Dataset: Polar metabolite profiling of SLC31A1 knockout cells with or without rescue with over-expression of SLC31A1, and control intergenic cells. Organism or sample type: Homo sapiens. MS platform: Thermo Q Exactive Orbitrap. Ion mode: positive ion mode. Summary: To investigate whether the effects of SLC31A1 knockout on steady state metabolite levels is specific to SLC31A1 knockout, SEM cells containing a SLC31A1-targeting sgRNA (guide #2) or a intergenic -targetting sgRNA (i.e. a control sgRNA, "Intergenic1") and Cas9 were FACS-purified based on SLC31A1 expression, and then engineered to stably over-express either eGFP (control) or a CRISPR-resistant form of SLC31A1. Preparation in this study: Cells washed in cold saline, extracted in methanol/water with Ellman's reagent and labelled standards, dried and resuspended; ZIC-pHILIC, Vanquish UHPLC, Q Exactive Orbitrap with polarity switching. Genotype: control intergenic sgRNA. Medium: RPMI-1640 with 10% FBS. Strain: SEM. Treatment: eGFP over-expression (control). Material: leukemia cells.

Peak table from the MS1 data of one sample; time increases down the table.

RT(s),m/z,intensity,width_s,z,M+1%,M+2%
123,274.189,1.5e6,10,-,-,-
123,274.214,1.5e6,10,-,-,-
123,401.176,1.5e6,10,-,-,-
123,347.168,1.4e6,14,-,-,-
123,403.191,1.3e6,11,-,-,-
123,465.242,1.2e6,13,-,-,-
123,499.223,1.1e6,6,-,-,-
123,436.252,1.1e6,8,-,-,-
123,413.176,9.3e5,10,-,-,-
123,522.300,9.2e5,6,-,-,-
123,286.201,8.7e5,6,-,-,-
123,243.145,8.2e5,14,-,-,-
123,232.129,8.0e5,10,-,-,-
123,241.170,8.0e5,11,-,-,-
123,463.226,7.0e5,10,-,-,-
123,200.164,6.5e5,11,-,-,-
125,328.159,2.0e6,10,-,-,-
125,264.217,1.7e6,11,-,-,-
125,385.158,1.2e6,19,-,-,-
125,266.173,1.2e6,8,-,-,-
125,475.225,1.1e6,17,-,-,-
125,198.185,1.0e6,10,-,-,-
125,274.181,8.2e5,8,-,-,-
125,168.138,5.8e5,110,-,-,-
125,312.141,5.7e5,14,-,-,-
126,170.056,2.3e6,11,-,-,-
126,158.081,2.2e6,8,-,-,-
126,367.147,2.0e6,16,-,-,-
126,299.132,1.7e6,11,-,-,-
126,188.103,1.7e6,17,-,-,-
126,485.207,1.6e6,11,-,-,-
126,74.060,1.6e6,16,-,-,-
126,358.183,1.6e6,13,-,-,-
126,158.117,1.4e6,17,-,-,-
126,571.256,1.4e6,11,-,-,-
126,517.249,1.2e6,16,-,-,-
126,453.195,1.2e6,14,-,-,-
126,257.135,1.1e6,8,-,-,-
126,300.167,1.1e6,6,-,-,-
126,510.300,8.8e5,10,-,-,-
126,326.157,7.6e5,11,-,-,-
126,181.170,6.8e5,10,-,-,-
126,412.191,6.3e5,10,-,-,-
126,155.107,5.5e5,27,-,-,-
126,621.306,5.3e5,8,-,-,-
126,248.135,5.3e5,6,-,-,-
128,156.077,2.2e6,21,-,-,-
128,441.196,2.2e6,8,-,-,-
128,337.136,2.1e6,14,-,-,-
128,224.078,2.1e6,14,-,-,-
128,115.050,1.9e6,16,-,-,-
128,71.060,1.8e6,10,-,-,-
128,485.223,1.6e6,14,-,-,-
128,439.180,1.4e6,11,-,-,-
128,230.125,1.4e6,10,-,-,-
128,643.289,1.2e6,11,-,-,-
128,230.175,1.2e6,6,-,-,-
128,327.201,1.2e6,6,-,-,-
128,135.102,1.1e6,11,-,-,-
128,161.092,1.1e6,8,-,-,-
128,301.125,1.0e6,18,-,-,-
128,140.045,9.3e5,16,-,-,-
128,473.207,9.0e5,6,-,-,-
128,547.258,8.1e5,16,-,-,-
128,430.216,8.0e5,13,-,-,-
128,180.102,6.5e5,13,-,-,-
128,212.078,5.2e5,8,-,-,-
128,346.233,5.2e5,6,-,-,-
128,258.170,5.0e5,14,-,-,-
128,151.073,4.9e5,16,-,-,-
130,421.215,2.3e6,10,-,-,-
130,431.199,2.2e6,18,-,-,-
130,337.183,2.0e6,8,-,-,-
130,505.248,2.0e6,11,-,-,-
130,429.196,2.0e6,11,-,-,-
130,262.151,1.7e6,11,-,-,-
130,155.118,1.6e6,11,-,-,-
130,146.092,1.5e6,8,-,-,-
130,224.029,1.4e6,13,-,-,-
130,369.149,1.4e6,8,-,-,-
130,455.198,1.3e6,8,-,-,-
130,144.077,1.3e6,11,-,-,-
130,503.232,1.2e6,14,-,-,-
130,631.289,1.1e6,10,-,-,-
130,282.131,1.1e6,13,-,-,-
130,156.138,1.1e6,13,-,-,-
130,387.139,1.1e6,10,-,-,-
130,516.009,1.1e6,8,-,-,-
130,557.238,1.1e6,10,-,-,-
130,343.146,1.0e6,13,-,-,-
130,287.233,1.0e6,6,-,-,-
130,427.180,1.0e6,13,-,-,-
130,296.110,9.6e5,6,-,-,-
130,198.149,9.2e5,13,-,-,-
130,409.169,9.1e5,8,-,-,-
130,545.256,8.6e5,8,-,-,-
130,419.200,8.1e5,10,-,-,-
130,261.120,7.6e5,10,-,-,-
130,513.231,7.4e5,6,-,-,-
130,314.157,7.4e5,11,-,-,-
130,589.281,7.3e5,10,-,-,-
130,346.183,7.2e5,11,-,-,-
130,228.109,6.9e5,13,-,-,-
130,242.088,6.5e5,10,-,-,-
130,459.171,6.4e5,10,-,-,-
130,186.099,6.0e5,55,-,-,-
130,142.123,6.0e5,19,-,-,-
130,375.174,5.6e5,13,-,-,-
130,216.159,4.9e5,27,-,-,-
130,501.229,4.4e5,59,-,-,-
131,212.100,2.1e6,8,-,-,-
131,335.167,1.9e6,10,-,-,-
131,461.222,1.7e6,11,-,-,-
131,599.262,1.4e6,8,-,-,-
131,284.133,1.2e6,11,-,-,-
131,397.169,1.2e6,11,-,-,-
131,174.149,1.1e6,14,-,-,-
131,377.189,1.0e6,13,-,-,-
131,229.093,1.0e6,18,-,-,-
131,466.274,8.9e5,11,-,-,-
131,587.263,8.0e5,13,-,-,-
131,493.248,7.2e5,10,-,-,-
131,290.196,6.4e5,8,-,-,-
131,671.294,5.8e5,8,-,-,-
131,194.118,5.5e5,139,-,-,-
131,373.158,4.9e5,13,-,-,-
131,296.133,4.6e5,8,-,-,-
131,184.133,4.0e5,11,-,-,-
131,154.123,3.8e5,11,-,-,-
133,513.212,9.9e5,11,-,-,-
133,429.182,7.2e5,32,-,-,-
133,205.108,6.7e5,11,-,-,-
133,367.006,6.2e5,10,-,-,-
133,196.108,4.5e5,13,-,-,-
133,167.107,3.6e5,6,-,-,-
134,154.097,2.0e6,8,-,-,-
134,179.093,1.8e6,8,-,-,-
134,163.098,1.8e6,8,-,-,-
134,193.108,1.6e6,6,-,-,-
134,123.066,1.6e6,11,-,-,-
134,155.093,1.5e6,13,-,-,-
134,149.082,1.4e6,26,-,-,-
134,169.108,1.3e6,6,-,-,-
134,194.104,1.3e6,11,-,-,-
134,208.119,1.3e6,8,-,-,-
134,202.109,1.3e6,11,-,-,-
134,139.098,1.2e6,18,-,-,-
134,220.119,1.2e6,11,-,-,-
134,170.092,1.2e6,14,-,-,-
134,175.098,1.2e6,11,-,-,-
134,206.104,1.2e6,16,-,-,-
134,138.066,1.2e6,19,-,-,-
134,181.108,1.1e6,19,-,-,-
134,167.093,1.1e6,11,-,-,-
134,178.109,1.1e6,13,-,-,-
134,168.113,1.1e6,11,-,-,-
134,207.124,1.0e6,29,-,-,-
134,165.077,9.8e5,5,-,-,-
134,165.113,9.8e5,11,-,-,-
134,164.093,9.3e5,19,-,-,-
134,232.119,9.0e5,5,-,-,-
134,138.103,8.9e5,10,-,-,-
134,177.113,8.7e5,19,-,-,-
134,150.103,8.3e5,19,-,-,-
134,187.144,7.1e5,14,-,-,-
134,130.097,7.0e5,16,-,-,-
134,195.088,6.6e5,18,-,-,-
134,244.119,5.6e5,10,-,-,-
134,411.171,4.6e5,42,-,-,-
134,86.060,4.5e5,126,-,-,-
134,123.040,4.3e5,61,-,-,-
134,380.225,4.0e5,19,-,-,-
134,135.066,3.8e5,14,-,-,-
134,136.076,3.2e5,16,-,-,-
136,132.102,1.6e6,129,-,-,-
136,196.097,1.1e6,14,-,-,-
136,369.352,6.1e5,18,-,-,-
136,133.086,6.0e5,37,-,-,-
136,355.134,4.1e5,18,-,-,-
138,169.133,3.2e5,75,-,-,-
138,314.181,2.3e5,14,-,-,-
139,184.060,1.3e6,19,-,-,-
139,243.119,3.1e5,51,-,-,-
141,212.149,1.3e6,19,-,-,-
141,217.104,8.2e5,16,-,-,-
141,246.206,5.6e5,48,-,-,-
141,152.047,4.4e5,145,-,-,-
141,153.102,4.1e5,18,-,-,-
141,213.109,2.0e5,11,-,-,-
143,102.066,1.6e6,23,-,-,-
143,152.082,1.2e6,19,-,-,-
143,146.165,1.1e6,69,-,-,-
143,145.097,9.2e5,16,-,-,-
143,141.077,9.2e5,21,-,-,-
143,139.087,7.9e5,37,-,-,-
143,240.180,7.5e5,16,-,-,-
143,182.092,7.5e5,19,-,-,-
143,168.077,6.2e5,21,-,-,-
143,99.092,4.7e5,14,-,-,-
143,278.182,4.2e5,21,-,-,-
144,117.102,3.9e5,26,-,-,-
144,271.080,3.3e5,19,-,-,-
144,495.204,2.2e5,27,-,-,-
146,255.106,1.7e6,24,-,-,-
146,149.092,7.1e5,13,-,-,-
146,173.128,5.7e5,27,-,-,-
147,171.074,1.0e6,16,-,-,-
147,273.117,7.2e5,24,-,-,-
147,112.112,3.6e5,59,-,-,-
147,154.050,2.3e5,13,-,-,-
149,117.066,2.3e6,14,-,-,-
149,148.087,6.9e5,48,-,-,-
149,103.050,3.8e5,21,-,-,-
149,194.150,2.4e5,8,-,-,-
149,89.107,1.5e5,13,-,-,-
151,97.040,5.5e5,18,-,-,-
151,174.112,3.9e5,40,-,-,-
151,251.135,2.6e5,24,-,-,-
151,132.077,1.8e5,8,-,-,-
151,207.017,1.3e5,13,-,-,-
152,181.026,1.7e6,13,-,-,-
152,198.053,5.7e5,13,-,-,-
152,222.052,5.4e5,14,-,-,-
152,172.097,5.4e5,18,-,-,-
152,266.182,5.0e5,22,-,-,-
152,167.081,4.7e5,21,-,-,-
152,334.310,4.6e5,37,-,-,-
152,124.076,4.2e5,16,-,-,-
152,168.065,2.4e5,13,-,-,-
152,73.040,2.0e5,11,-,-,-
152,306.160,1.9e5,18,-,-,-
154,259.080,1.3e6,22,-,-,-
154,483.204,9.2e5,47,1,19,-
154,343.113,8.8e5,31,-,-,-
154,555.236,6.0e5,53,-,-,-
154,242.107,4.5e5,26,-,-,-
154,128.045,3.1e5,22,-,-,-
154,205.093,3.1e5,21,-,-,-
154,242.094,2.8e5,18,-,-,-
154,226.084,2.5e5,8,-,-,-
154,804.612,2.2e5,26,-,-,-
154,90.091,2.0e5,10,-,-,-
154,244.103,1.8e5,10,-,-,-
154,731.542,1.6e5,13,-,-,-
155,219.109,1.8e6,24,-,-,-
155,143.093,3.8e5,37,-,-,-
155,630.619,1.8e5,6,-,-,-
155,279.177,1.7e5,10,-,-,-
157,345.163,1.7e6,55,1,11,-
157,175.083,6.4e5,24,-,-,-
157,138.091,5.8e5,27,-,-,-
157,200.164,3.9e5,98,-,-,-
157,229.091,2.6e5,19,-,-,-
157,158.069,1.8e5,16,-,-,-
157,842.662,1.8e5,31,-,-,-
159,119.081,2.2e6,6,-,-,-
159,126.102,2.0e6,11,-,-,-
159,128.082,1.3e6,16,-,-,-
159,153.113,1.2e6,11,-,-,-
159,128.118,1.1e6,11,-,-,-
159,350.215,1.0e6,31,-,-,-
159,157.170,8.1e5,47,-,-,-
159,172.072,5.3e5,14,-,-,-
159,271.101,4.6e5,19,-,-,-
159,110.060,4.5e5,16,-,-,-
159,202.144,3.4e5,26,-,-,-
159,107.060,2.7e5,34,-,-,-
159,212.078,2.3e5,40,-,-,-
159,392.288,1.9e5,125,-,-,-
159,144.102,1.8e5,27,-,-,-
160,89.060,1.2e6,21,-,-,-
160,145.072,6.1e5,50,-,-,-
160,196.154,2.0e5,11,-,-,-
160,249.119,1.9e5,16,-,-,-
160,198.112,1.8e5,107,-,-,-
162,173.078,6.3e5,21,-,-,-
162,116.016,6.1e5,13,-,-,-
162,257.064,3.1e5,24,-,-,-
162,279.159,2.2e5,85,-,-,-
162,206.139,1.7e5,11,-,-,-
162,373.158,1.4e5,22,-,-,-
163,397.156,1.5e6,34,1,13,-
163,115.050,1.4e6,26,-,-,-
163,471.204,1.3e6,51,1,16,-
163,325.123,5.1e5,24,-,-,-
163,523.210,5.1e5,47,-,-,-
163,253.191,4.6e5,19,-,-,-
163,200.078,4.1e5,35,-,-,-
163,415.145,3.6e5,45,-,-,-
163,331.113,3.2e5,37,-,-,-
163,165.048,2.8e5,13,-,-,-
163,514.932,2.7e5,48,-,-,-
163,258.130,2.7e5,26,-,-,-
163,345.150,2.5e5,34,-,-,-
163,147.113,2.3e5,11,-,-,-
163,314.141,2.1e5,29,-,-,-
163,663.454,2.0e5,96,-,-,-
163,142.086,1.8e5,75,-,-,-
163,211.180,1.3e5,11,-,-,-
165,208.016,1.2e6,24,-,-,-
165,400.175,5.8e5,50,-,-,-
165,210.013,3.8e5,26,-,-,-
165,437.047,3.1e5,22,-,-,-
165,469.203,2.3e5,56,-,-,-
165,299.952,2.0e5,16,-,-,-
165,767.541,1.7e5,11,-,-,-
167,298.097,1.6e6,22,1,15,-
167,293.157,1.2e6,34,-,-,-
167,95.060,6.6e5,16,-,-,-
167,140.034,3.6e5,16,-,-,-
167,438.379,2.1e5,97,-,-,-
168,154.097,1.5e6,6,-,-,-
168,111.055,1.4e6,18,-,-,-
168,131.081,1.2e6,19,-,-,-
168,193.108,1.0e6,11,-,-,-
168,181.108,9.1e5,6,-,-,-
168,158.056,8.3e5,21,-,-,-
168,159.088,8.2e5,21,-,-,-
168,87.055,7.7e5,24,-,-,-
168,206.104,6.2e5,6,-,-,-
168,191.093,5.6e5,42,-,-,-
168,184.108,4.8e5,27,-,-,-
168,211.119,4.5e5,34,-,-,-
168,116.082,4.4e5,35,-,-,-
168,171.088,4.1e5,29,-,-,-
168,183.088,4.1e5,29,-,-,-
168,236.114,2.9e5,26,-,-,-
168,173.082,2.8e5,69,-,-,-
168,219.124,2.6e5,45,-,-,-
168,243.135,2.5e5,46,-,-,-
168,192.077,2.2e5,11,-,-,-
168,481.188,2.2e5,35,-,-,-
168,221.103,2.2e5,22,-,-,-
168,216.196,2.0e5,48,-,-,-
168,123.092,1.9e5,35,-,-,-
168,128.953,1.9e5,43,-,-,-
168,185.129,1.4e5,13,-,-,-
170,169.061,4.9e5,19,-,-,-
170,297.128,1.7e5,18,-,-,-
171,261.130,1.3e6,34,-,-,-
171,568.992,3.9e5,26,-,-,-
171,284.110,3.3e5,45,-,-,-
171,158.165,2.7e5,96,-,-,-
171,422.247,2.6e5,31,-,-,-
171,776.580,2.0e5,27,-,-,-
173,104.107,1.8e6,99,-,-,-
173,259.115,1.1e6,39,-,-,-
173,291.141,8.5e5,34,-,-,-
173,130.061,3.7e5,26,-,-,-
173,169.097,3.4e5,31,-,-,-
173,229.119,2.8e5,59,-,-,-
173,155.054,2.7e5,30,-,-,-
173,131.118,2.3e5,24,-,-,-
173,513.229,2.2e5,30,-,-,-
173,136.100,2.1e5,13,-,-,-
173,436.062,2.1e5,96,-,-,-
173,197.064,1.9e5,6,-,-,-
173,231.124,1.6e5,14,-,-,-
175,157.061,5.1e5,18,-,-,-
175,395.140,3.2e5,22,-,-,-
175,146.117,2.7e5,26,-,-,-
175,217.108,2.3e5,32,-,-,-
175,89.107,2.0e5,58,-,-,-
175,309.987,1.8e5,32,-,-,-
176,313.137,2.0e6,39,-,-,-
176,137.071,1.8e6,21,-,-,-
176,208.154,1.0e6,22,-,-,-
176,229.155,6.1e5,88,-,-,-
176,242.223,5.8e5,61,-,-,-
176,284.934,4.4e5,51,-,-,-
176,239.075,2.4e5,16,-,-,-
176,211.169,2.0e5,86,-,-,-
176,329.097,1.8e5,18,-,-,-
176,244.263,1.7e5,14,-,-,-
178,218.175,1.9e6,24,1,12,-
178,431.037,1.8e6,24,1,21,-
178,268.960,1.8e6,50,-,-,-
178,186.149,7.9e5,26,-,-,-
178,119.082,6.2e5,18,-,-,-
178,89.071,4.5e5,16,-,-,-
178,109.076,3.7e5,45,-,-,-
178,336.326,2.3e5,109,-,-,-
178,127.098,2.1e5,22,-,-,-
178,235.119,2.0e5,32,-,-,-
178,448.993,1.9e5,14,-,-,-
179,313.123,2.3e6,26,-,-,-
179,204.159,1.1e6,19,-,-,-
179,217.093,5.1e5,21,-,-,-
179,543.236,2.4e5,53,-,-,-
179,144.065,2.1e5,70,-,-,-
179,324.084,1.8e5,46,-,-,-
179,170.081,1.7e5,14,-,-,-
181,307.038,6.2e5,18,-,-,-
181,284.197,4.6e5,62,-,-,-
181,310.049,2.4e5,29,-,-,-
181,415.180,2.2e5,72,-,-,-
183,243.983,4.6e5,21,-,-,-
183,269.099,3.1e5,90,-,-,-
183,761.994,2.7e5,22,-,-,-
183,212.055,2.7e5,30,-,-,-
